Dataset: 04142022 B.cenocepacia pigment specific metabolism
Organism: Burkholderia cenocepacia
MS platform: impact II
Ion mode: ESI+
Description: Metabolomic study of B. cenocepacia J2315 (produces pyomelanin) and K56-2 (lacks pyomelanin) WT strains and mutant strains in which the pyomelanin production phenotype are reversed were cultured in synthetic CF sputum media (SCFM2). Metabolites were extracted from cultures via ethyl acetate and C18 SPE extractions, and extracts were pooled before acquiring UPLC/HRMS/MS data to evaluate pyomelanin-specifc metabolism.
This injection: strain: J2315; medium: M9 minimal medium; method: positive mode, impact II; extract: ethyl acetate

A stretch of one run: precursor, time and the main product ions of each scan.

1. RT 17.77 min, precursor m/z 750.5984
Strong, 40-100%: 413.2659
Medium, 10-40%: 301.1412 414.2697
Weak, 0-10%: 189.0161 302.1446 360.3232 415.2741

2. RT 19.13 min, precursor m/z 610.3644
Strong, 40-100%: 383.1404 439.2038 551.3270
Medium, 10-40%: 327.0777 384.1450 440.2072 495.2676 552.3300
Weak, 0-10%: 328.0805 553.3318

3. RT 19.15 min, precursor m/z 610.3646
Strong, 40-100%: 383.1413 439.2036 551.3285
Medium, 10-40%: 327.0782 384.1447 440.2071 495.2670 552.3320
Weak, 0-10%: 328.0815 573.3112

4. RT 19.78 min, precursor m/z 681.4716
Strong, 40-100%: 119.0851
Medium, 10-40%: 120.0887 681.4717
Weak, 0-10%: 91.0543 95.0853 133.0640 135.0807 413.3279

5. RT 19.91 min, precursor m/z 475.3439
Strong, 40-100%: 193.0161 475.3446
Medium, 10-40%: 136.9537 150.9692 166.9640 194.0159 209.0115 211.0273 249.0786 267.0896

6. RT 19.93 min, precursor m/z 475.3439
Strong, 40-100%: 193.0162 249.0789 475.3447
Medium, 10-40%: 136.9541 150.9692 166.9646 194.0171 209.0114 211.0266 267.0899

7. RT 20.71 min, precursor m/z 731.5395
Strong, 40-100%: 731.5429
Medium, 10-40%: 563.5029 564.5071
Weak, 0-10%: 109.1014

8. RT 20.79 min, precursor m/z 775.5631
Strong, 40-100%: 775.5683
Medium, 10-40%: 603.5358
Weak, 0-10%: 95.0860 198.9730

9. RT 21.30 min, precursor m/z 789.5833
Strong, 40-100%: 789.5834
Weak, 0-10%: 130.1580

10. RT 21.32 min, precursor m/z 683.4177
Strong, 40-100%: 683.4196
Medium, 10-40%: 115.0862
Weak, 0-10%: 70.0646 116.0705 681.5786

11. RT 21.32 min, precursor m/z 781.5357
Strong, 40-100%: 781.5361
Medium, 10-40%: 198.9743
Weak, 0-10%: 272.1011 283.2628 425.2295 779.4847

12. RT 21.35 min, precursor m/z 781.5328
Strong, 40-100%: 781.5351
Medium, 10-40%: 198.9731
Weak, 0-10%: 124.0873 257.0772 272.1006 283.2626 425.2310 763.5255 779.4813

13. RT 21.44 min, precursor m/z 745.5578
Strong, 40-100%: 745.5572
Weak, 0-10%: 86.0597

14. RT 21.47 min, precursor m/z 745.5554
Strong, 40-100%: 745.5577
Weak, 0-10%: 86.0599

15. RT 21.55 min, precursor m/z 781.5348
Strong, 40-100%: 781.5347
Medium, 10-40%: 198.9739 409.1995 779.5182
Weak, 0-10%: 283.2628 410.2043 477.2622

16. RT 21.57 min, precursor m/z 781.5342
Strong, 40-100%: 781.5364
Medium, 10-40%: 198.9748 409.1998 779.5177
Weak, 0-10%: 257.0777 272.1009 283.2629 410.2008

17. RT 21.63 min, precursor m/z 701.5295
Strong, 40-100%: 701.5326
Medium, 10-40%: 563.5029
Weak, 0-10%: 95.0858 115.0866

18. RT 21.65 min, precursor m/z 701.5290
Strong, 40-100%: 701.5304
Weak, 0-10%: 115.0863 563.5020 699.5797

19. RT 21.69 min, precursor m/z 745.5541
Strong, 40-100%: 745.5582
Weak, 0-10%: 86.0596

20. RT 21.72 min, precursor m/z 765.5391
Strong, 40-100%: 765.5394
Medium, 10-40%: 102.1276
Weak, 0-10%: 195.0029

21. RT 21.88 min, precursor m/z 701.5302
Strong, 40-100%: 701.5308
Medium, 10-40%: 115.0869 563.5019
Weak, 0-10%: 70.0647 699.5779

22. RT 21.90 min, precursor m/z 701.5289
Strong, 40-100%: 701.5316
Medium, 10-40%: 115.0862
Weak, 0-10%: 116.0709 563.5069 699.5790

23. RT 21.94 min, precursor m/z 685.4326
Strong, 40-100%: 685.4341
Medium, 10-40%: 115.0861
Weak, 0-10%: 70.0652 116.0710 683.5797

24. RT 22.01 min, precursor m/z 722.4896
Strong, 40-100%: 495.2659 663.4520
Medium, 10-40%: 439.2038 496.2693 551.3278 552.3342 607.3907 664.4552 685.4332
Weak, 0-10%: 686.4400

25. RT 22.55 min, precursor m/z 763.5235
Strong, 40-100%: 102.1273 763.5242
Medium, 10-40%: 101.0706
Weak, 0-10%: 195.0028

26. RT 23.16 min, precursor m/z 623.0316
Strong, 40-100%: 540.0062 623.0316
Medium, 10-40%: 115.0863 331.9541 393.9721 413.9787 455.9875 475.9953 477.9902 558.0178

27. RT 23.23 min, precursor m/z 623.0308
Strong, 40-100%: 540.0070 623.0308
Medium, 10-40%: 115.0865 331.9539 393.9710 415.9727 455.9884 475.9962 477.9886 558.0180

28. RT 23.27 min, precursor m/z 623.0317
Strong, 40-100%: 393.9716 475.9938 477.9886 540.0063 623.0312
Medium, 10-40%: 289.9437 331.9547 413.9755 455.9882 558.0168

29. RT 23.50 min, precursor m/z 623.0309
Strong, 40-100%: 393.9710 477.9888 540.0071 623.0302
Medium, 10-40%: 331.9528 413.9756 415.9731 455.9881 475.9949 558.0167

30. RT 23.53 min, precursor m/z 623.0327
Strong, 40-100%: 477.9895 540.0071 623.0316
Medium, 10-40%: 331.9539 393.9703 413.9758 415.9732 455.9875 475.9941 558.0173

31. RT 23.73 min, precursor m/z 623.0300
Strong, 40-100%: 393.9705 477.9923 540.0069 623.0314
Medium, 10-40%: 289.9434 331.9538 413.9767 455.9866 475.9928 558.0178

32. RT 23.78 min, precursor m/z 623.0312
Strong, 40-100%: 393.9714 477.9893 540.0069 623.0318
Medium, 10-40%: 331.9554 351.9604 413.9774 455.9868 475.9939 558.0196

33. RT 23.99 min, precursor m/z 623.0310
Strong, 40-100%: 540.0070 623.0311
Medium, 10-40%: 331.9539 393.9703 413.9767 415.9713 455.9896 475.9926 477.9887 558.0175

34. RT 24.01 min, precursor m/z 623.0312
Strong, 40-100%: 331.9540 393.9713 455.9874 477.9910 540.0052 623.0339
Medium, 10-40%: 413.9790 415.9730 475.9941 558.0180

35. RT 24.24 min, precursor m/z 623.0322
Strong, 40-100%: 413.9756 415.9722 477.9888 540.0061 623.0297
Medium, 10-40%: 331.9547 393.9732 475.9938

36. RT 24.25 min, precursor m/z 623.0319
Strong, 40-100%: 393.9701 475.9949 477.9900 540.0065 623.0330
Medium, 10-40%: 331.9538 413.9776 455.9882 558.0131

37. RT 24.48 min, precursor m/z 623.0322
Strong, 40-100%: 393.9724 477.9898 540.0065 623.0325
Medium, 10-40%: 351.9608

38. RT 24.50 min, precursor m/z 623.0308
Strong, 40-100%: 393.9718 477.9898 540.0070 623.0322
Medium, 10-40%: 331.9561 351.9583 415.9723 558.0156

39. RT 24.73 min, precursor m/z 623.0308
Strong, 40-100%: 393.9703 477.9888 540.0092 623.0310
Medium, 10-40%: 413.9779 455.9884
